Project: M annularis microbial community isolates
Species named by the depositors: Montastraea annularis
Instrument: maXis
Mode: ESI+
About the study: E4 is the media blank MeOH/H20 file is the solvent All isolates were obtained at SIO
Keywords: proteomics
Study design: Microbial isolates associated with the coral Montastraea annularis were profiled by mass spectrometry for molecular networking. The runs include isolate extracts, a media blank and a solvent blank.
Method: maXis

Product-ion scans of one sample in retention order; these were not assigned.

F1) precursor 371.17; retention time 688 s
strong (10-100%): 256.89 265.96 283.26 326.29 333.21 346.19 368.22 368.42 369.27 369.43 371.16 371.28 | weak (0-10%): 155.48 304.54

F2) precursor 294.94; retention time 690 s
strong (10-100%): 95.51 104.70 118.74 156.60 158.96 162.04 226.95 227.95 251.88 293.17 295.08 295.12 295.14 295.25

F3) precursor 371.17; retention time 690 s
strong (10-100%): 102.76 135.01 259.87 317.37 324.03 328.10 329.25 368.42 369.26 369.29 369.42 369.47 371.16 371.25

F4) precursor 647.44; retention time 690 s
strong (10-100%): 107.97 171.07 226.95 330.88 411.25 422.83 424.96 446.88 466.86 510.23 558.86 645.42 645.49 647.43

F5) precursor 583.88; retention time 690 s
strong (10-100%): 103.30 116.06 222.91 226.95 243.94 277.21 278.90 330.88 516.36 520.84 537.81 538.87 562.76 581.90

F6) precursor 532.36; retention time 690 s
strong (10-100%): 158.96 222.91 226.95 301.81 341.00 352.85 362.92 415.92 461.05 529.32 529.45 530.44 530.52 532.35

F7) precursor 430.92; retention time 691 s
strong (10-100%): 158.97 226.95 431.28 | weak (0-10%): 218.23 218.92 227.95 260.10 294.94 304.85 341.90 362.92 363.93 429.23 429.32

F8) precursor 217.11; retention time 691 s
strong (10-100%): 100.18 132.97 174.12 189.10 200.93 215.13 217.10 217.17 | weak (0-10%): 178.02 201.03

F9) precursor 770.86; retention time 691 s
strong (10-100%): 183.04 226.95 265.92 294.91 310.02 311.30 430.91 496.32 498.89 512.86 566.88 660.28 668.74 723.41

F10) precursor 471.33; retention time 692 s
strong (10-100%): 103.94 108.09 126.83 129.99 158.96 226.95 265.96 270.99 425.82 463.26 469.32 469.38 471.14 471.33

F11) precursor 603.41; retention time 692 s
strong (10-100%): 158.96 226.95 265.95 266.52 286.82 302.86 367.49 401.94 469.91 533.36 556.80 599.53 601.46 603.41

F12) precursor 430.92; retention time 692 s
strong (10-100%): 158.96 159.98 226.95 429.32 429.33 | weak (0-10%): 129.99 226.72 270.97 278.90 345.25 346.20 371.16 372.24 431.29

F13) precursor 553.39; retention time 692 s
strong (10-100%): 102.09 158.96 226.95 265.96 281.96 313.18 350.94 352.91 427.73 550.62 551.35 551.63 553.39 553.50

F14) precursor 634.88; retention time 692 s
strong (10-100%): 158.96 199.88 226.95 311.29 362.92 365.17 368.26 392.83 430.91 431.92 498.93 570.82 598.91 632.08

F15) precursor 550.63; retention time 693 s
strong (10-100%): 135.01 150.11 263.20 270.97 304.98 313.18 340.44 372.16 414.26 450.90 483.37 548.36 548.60 550.63

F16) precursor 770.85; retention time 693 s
strong (10-100%): 118.16 158.96 226.95 282.87 362.93 439.17 496.31 498.90 500.74 500.77 566.88 634.87 668.78 767.63

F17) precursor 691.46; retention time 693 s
strong (10-100%): 242.93 265.95 302.22 331.10 352.98 421.85 447.92 574.85 621.78 627.26 646.24 689.45 689.52 691.46

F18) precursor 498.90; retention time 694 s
strong (10-100%): 158.96 226.95 294.93 322.87 360.92 362.93 389.92 | weak (0-10%): 133.42 204.65 226.99 227.94 227.97 342.19 467.30

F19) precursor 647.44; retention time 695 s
strong (10-100%): 175.95 226.95 312.90 343.63 344.13 352.87 362.93 402.86 427.83 466.87 611.95 644.44 645.49 645.55

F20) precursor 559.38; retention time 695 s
strong (10-100%): 122.05 158.96 216.93 240.93 262.90 322.86 352.85 359.87 382.84 466.87 557.43 559.18 559.39 559.52

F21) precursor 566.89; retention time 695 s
strong (10-100%): 158.96 226.95 265.97 294.94 310.36 322.87 362.93 363.94 430.92 456.88 459.82 499.85 563.34 564.37

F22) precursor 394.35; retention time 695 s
strong (10-100%): 123.94 134.09 158.96 226.96 262.90 322.25 323.13 323.26 329.24 337.06 347.91 362.18 371.85 394.35

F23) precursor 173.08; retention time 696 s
strong (10-100%): 107.28 130.98 156.08 157.09 158.09 159.09 160.10 169.08 171.11 173.08 173.11 | weak (0-10%): 151.57

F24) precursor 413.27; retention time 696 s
strong (10-100%): 158.97 276.95 298.87 300.89 332.29 358.17 367.87 371.17 372.17 372.75 411.29 411.32 413.26 413.33

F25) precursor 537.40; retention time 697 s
strong (10-100%): 133.00 197.98 226.95 229.08 246.87 266.97 282.28 283.17 353.83 372.16 471.33 489.81 504.30 537.39

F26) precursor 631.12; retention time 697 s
strong (10-100%): 158.96 173.08 216.92 226.95 321.23 345.85 362.93 422.79 430.91 431.93 465.43 491.97 631.12 631.19

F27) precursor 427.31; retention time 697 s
strong (10-100%): 121.26 158.96 226.95 245.94 311.91 329.23 357.21 358.16 360.61 368.41 385.18 394.75 414.84 427.29

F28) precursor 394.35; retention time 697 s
strong (10-100%): 134.09 136.88 158.97 213.00 222.91 223.12 224.50 226.96 227.95 262.89 265.97 347.12 368.90 394.34

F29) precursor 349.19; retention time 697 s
strong (10-100%): 148.94 184.88 243.94 265.97 279.00 281.93 287.15 302.89 345.32 346.05 347.17 349.18 | weak (0-10%): 336.17 349.43

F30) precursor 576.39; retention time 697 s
strong (10-100%): 95.34 98.59 240.92 267.97 308.92 352.91 371.17 371.87 372.17 460.28 523.80 530.83 555.40 576.38

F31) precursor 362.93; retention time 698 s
strong (10-100%): 158.96 226.92 226.95 348.16 | weak (0-10%): 113.01 130.32 142.08 157.96 294.94 321.30 361.16 361.19 361.24 361.42

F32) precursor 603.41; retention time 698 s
strong (10-100%): 129.99 130.99 226.95 265.97 280.88 322.86 371.18 457.32 466.31 500.86 557.82 566.89 601.47 603.41

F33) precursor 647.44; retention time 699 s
strong (10-100%): 222.91 226.95 362.92 430.93 447.90 473.34 518.78 578.31 598.39 602.84 632.96 647.32 647.43 647.53

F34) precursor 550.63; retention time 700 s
strong (10-100%): 137.06 137.13 218.93 279.13 304.99 392.92 400.84 424.09 432.90 466.30 547.34 550.48 550.63 550.67

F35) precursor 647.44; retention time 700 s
strong (10-100%): 108.92 110.89 158.97 203.45 226.95 243.94 330.90 384.61 512.86 514.79 556.82 581.86 645.49 647.44

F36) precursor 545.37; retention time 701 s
strong (10-100%): 135.00 226.95 283.97 322.88 343.83 345.23 362.81 381.17 405.95 414.93 479.24 543.39 545.37 545.42

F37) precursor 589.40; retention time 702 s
strong (10-100%): 135.00 158.97 259.06 309.90 319.91 322.87 342.90 521.31 543.38 543.81 586.46 587.42 587.62 589.40

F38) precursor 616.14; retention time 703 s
strong (10-100%): 211.03 227.09 240.93 266.97 355.07 358.07 419.99 447.92 466.91 480.83 583.88 612.19 613.19 616.15

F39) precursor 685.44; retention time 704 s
strong (10-100%): 99.99 160.72 192.96 214.45 272.20 346.81 357.16 362.85 385.31 400.98 522.77 548.10 620.52 685.44

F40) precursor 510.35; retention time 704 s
strong (10-100%): 185.13 186.12 242.92 303.07 348.88 350.29 359.06 362.93 417.87 439.15 489.81 507.33 510.33 510.37

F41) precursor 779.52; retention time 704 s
strong (10-100%): 226.96 291.21 393.97 472.99 517.78 542.75 580.77 580.96 682.28 684.80 697.37 716.42 777.56 779.52

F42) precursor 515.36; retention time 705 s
strong (10-100%): 111.76 158.96 188.10 226.95 243.94 294.61 313.02 378.83 449.87 474.10 512.32 513.33 513.41 515.35

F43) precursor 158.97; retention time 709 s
strong (10-100%): 101.06 142.07 145.09 145.98 146.09 159.05 159.10

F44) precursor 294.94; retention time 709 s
strong (10-100%): 156.86 158.97 159.97 200.14 226.95 227.03 228.96 249.08 252.16 277.80 293.19 | weak (0-10%): 227.72 254.71

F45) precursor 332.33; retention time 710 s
strong (10-100%): 129.99 189.28 197.98 201.14 265.96 268.37 288.15 291.18 332.33 | weak (0-10%): 240.28

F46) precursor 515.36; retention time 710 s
strong (10-100%): 107.97 158.97 184.89 226.96 242.93 331.89 379.11 381.96 420.85 432.90 486.83 513.34 513.41 515.35

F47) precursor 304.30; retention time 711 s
strong (10-100%): 175.98 186.11 211.42 212.23 216.90 245.73 275.84 277.16 281.46 290.18 293.67 304.30 304.40 | weak (0-10%): 302.13

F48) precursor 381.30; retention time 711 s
strong (10-100%): 107.97 127.47 156.10 158.96 226.96 243.94 261.14 264.93 336.86 339.26 379.17 381.25 381.28 381.34

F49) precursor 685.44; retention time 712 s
strong (10-100%): 158.97 188.07 259.93 387.87 401.95 526.86 553.86 563.88 606.38 609.12 640.07 682.45 683.43 685.43

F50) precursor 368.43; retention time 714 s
strong (10-100%): 191.04 231.07 298.03 301.23 320.87 366.23 366.41 368.42 | weak (0-10%): 185.89 217.59 252.88 276.49 281.03 368.29

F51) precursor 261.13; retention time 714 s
strong (10-100%): 106.96 123.94 142.13 156.12 189.21 213.33 238.94 241.26 259.09 261.13 | weak (0-10%): 98.15 261.52

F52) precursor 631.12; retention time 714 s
strong (10-100%): 158.96 226.95 227.96 294.94 358.19 362.92 413.34 430.91 489.22 498.90 499.92 587.40 598.38 631.11

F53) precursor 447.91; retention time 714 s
strong (10-100%): 107.96 135.54 226.95 226.98 232.10 242.92 243.94 310.02 391.20 405.13 445.23 445.31 445.79 446.30

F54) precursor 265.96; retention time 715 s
strong (10-100%): 127.78 128.93 129.99 146.09 162.10 198.19 210.12 218.89 234.11 241.87 242.06 245.07 251.91 264.13

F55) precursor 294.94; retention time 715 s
strong (10-100%): 98.28 103.98 109.66 135.74 158.96 197.02 218.08 219.15 222.62 226.95 271.03 293.13 293.16 295.09

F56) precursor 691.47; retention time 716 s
strong (10-100%): 106.95 172.23 234.19 265.96 358.93 379.92 488.86 556.95 580.75 592.79 601.74 647.78 650.38 691.45

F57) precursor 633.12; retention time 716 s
strong (10-100%): 158.96 160.96 203.04 226.95 362.92 403.35 430.91 498.91 565.09 566.32 630.41 631.10 631.44 633.41

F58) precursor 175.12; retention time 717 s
strong (10-100%): 107.97 133.07 134.10 145.07 146.10 150.98 159.10 160.11 161.08 162.08 163.13 175.12

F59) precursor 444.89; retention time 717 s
strong (10-100%): 98.22 107.97 115.34 158.97 222.91 243.94 374.31 378.83 383.15 399.21 442.28 442.31 443.29 444.80

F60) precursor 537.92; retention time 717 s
strong (10-100%): 129.99 132.99 170.09 226.95 226.97 265.96 287.10 344.76 369.14 468.29 500.20 520.31 535.33 535.90

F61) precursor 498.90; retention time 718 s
strong (10-100%): 158.96 226.95 294.94 362.92 430.92 496.25 496.32 497.32 499.11 | weak (0-10%): 153.29 197.97 240.93 308.20 403.85

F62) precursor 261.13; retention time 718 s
strong (10-100%): 140.85 186.82 198.12 202.00 221.59 234.54 243.99 248.13 261.13 | weak (0-10%): 188.95 200.92 233.87 261.48

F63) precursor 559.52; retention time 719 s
strong (10-100%): 158.96 216.92 222.91 280.90 398.88 420.91 444.88 468.86 526.83 557.50 559.28 559.37 559.51 559.61

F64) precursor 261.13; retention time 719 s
strong (10-100%): 219.10 261.13 | weak (0-10%): 233.67 239.73 251.48 259.18

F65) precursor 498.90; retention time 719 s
strong (10-100%): 158.96 178.72 211.60 226.95 252.88 294.94 323.87 362.92 377.23 435.17 455.12 470.27 496.84 497.34

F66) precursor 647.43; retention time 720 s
strong (10-100%): 158.96 160.97 226.95 262.91 278.90 279.23 295.09 305.98 330.95 405.32 466.87 645.48 645.51 647.44

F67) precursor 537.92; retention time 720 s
strong (10-100%): 129.99 222.91 226.94 265.96 283.29 283.92 287.14 299.32 343.83 401.93 421.85 472.88 537.54 537.88

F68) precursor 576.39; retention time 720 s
strong (10-100%): 144.26 158.96 226.95 308.90 371.17 393.90 395.19 435.95 443.21 573.39 573.43 573.53 574.41 576.38

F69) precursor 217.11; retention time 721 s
strong (10-100%): 107.09 140.76 143.04 171.00 172.08 173.11 182.10 200.92 200.95 201.14 215.01 215.09 215.13 217.10

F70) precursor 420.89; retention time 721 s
strong (10-100%): 127.04 157.06 158.97 226.96 228.99 266.01 278.55 284.66 318.08 375.15 376.89 395.23 418.13 419.28

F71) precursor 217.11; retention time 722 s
strong (10-100%): 96.75 117.06 122.32 129.99 156.62 176.11 187.86 200.92 213.14 213.61 215.10 215.13 217.11 217.17

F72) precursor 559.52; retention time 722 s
strong (10-100%): 135.00 158.96 184.89 203.91 222.91 240.92 398.86 425.14 444.89 497.77 497.86 557.44 559.38 559.52

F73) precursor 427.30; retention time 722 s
strong (10-100%): 96.44 111.04 158.97 193.99 225.90 226.95 226.99 311.28 336.30 360.85 362.95 378.89 425.28 427.30

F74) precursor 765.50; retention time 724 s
strong (10-100%): 157.08 158.96 197.97 226.95 424.22 506.75 581.81 591.52 650.54 667.28 679.76 763.55 765.52 765.55

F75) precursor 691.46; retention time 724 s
strong (10-100%): 129.99 226.95 262.07 265.97 469.93 513.25 559.51 590.54 606.68 645.44 657.38 689.51 691.45 691.50

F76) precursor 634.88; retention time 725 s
strong (10-100%): 158.97 184.89 226.96 240.92 265.96 298.01 362.92 430.92 458.81 498.91 533.18 573.85 632.14 634.60

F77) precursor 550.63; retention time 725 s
strong (10-100%): 144.92 265.96 276.94 325.17 345.82 375.95 481.26 486.89 498.08 518.32 520.28 525.31 548.34 550.62

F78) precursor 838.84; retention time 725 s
strong (10-100%): 94.85 173.09 184.86 198.16 226.95 270.98 378.81 393.00 430.91 566.89 666.19 761.25 769.24 770.91

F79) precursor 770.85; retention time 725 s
strong (10-100%): 158.96 171.11 179.01 226.95 362.93 430.92 498.90 503.08 566.88 583.47 609.77 622.80 635.88 669.28

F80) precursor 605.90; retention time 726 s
strong (10-100%): 167.07 226.95 265.96 279.18 299.06 362.92 362.98 401.93 469.92 497.85 602.39 603.40 603.46 606.06

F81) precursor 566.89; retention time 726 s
strong (10-100%): 158.96 226.95 295.95 362.93 363.94 430.91 | weak (0-10%): 106.49 155.33 162.24 227.01 364.98 458.83 499.04 532.36

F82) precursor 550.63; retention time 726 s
strong (10-100%): 129.98 145.96 226.96 265.97 298.34 300.82 311.21 381.15 417.83 506.98 515.35 548.33 548.61 550.62

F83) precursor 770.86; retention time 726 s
strong (10-100%): 158.97 226.95 301.21 370.89 396.51 430.91 469.87 498.89 500.93 566.88 614.82 634.87 683.75 717.27

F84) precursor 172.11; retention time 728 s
strong (10-100%): 101.50 128.07 142.06 146.09 148.99 160.10 170.11 172.11 | weak (0-10%): 134.78 159.10

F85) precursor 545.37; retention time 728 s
strong (10-100%): 135.01 226.94 243.95 252.88 270.97 413.26 476.93 479.30 485.31 541.82 542.84 543.38 545.36 545.39

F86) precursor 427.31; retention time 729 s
strong (10-100%): 129.99 151.26 158.96 204.23 216.09 226.95 226.99 293.04 300.88 310.92 370.42 425.36 427.26 427.30

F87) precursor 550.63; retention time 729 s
strong (10-100%): 208.00 214.97 215.15 296.35 299.35 307.09 346.86 365.90 368.88 381.33 533.76 547.33 548.33 550.63

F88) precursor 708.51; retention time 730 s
strong (10-100%): 226.95 386.73 495.27 496.27 551.33 599.77 607.38 607.46 629.82 663.45 664.46 705.47 706.14 708.51

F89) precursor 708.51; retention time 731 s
strong (10-100%): 226.95 392.81 439.20 495.26 518.32 551.33 663.46 678.47 705.14 705.47 705.51 708.12 708.51 708.58

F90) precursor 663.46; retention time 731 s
strong (10-100%): 243.94 362.14 362.93 384.15 389.04 430.92 439.20 495.27 569.74 642.58 661.46 661.57 663.45 663.52

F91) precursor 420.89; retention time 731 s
strong (10-100%): 132.41 216.93 226.95 227.96 240.92 243.95 297.12 330.88 351.23 376.91 377.22 378.87 387.14 419.27
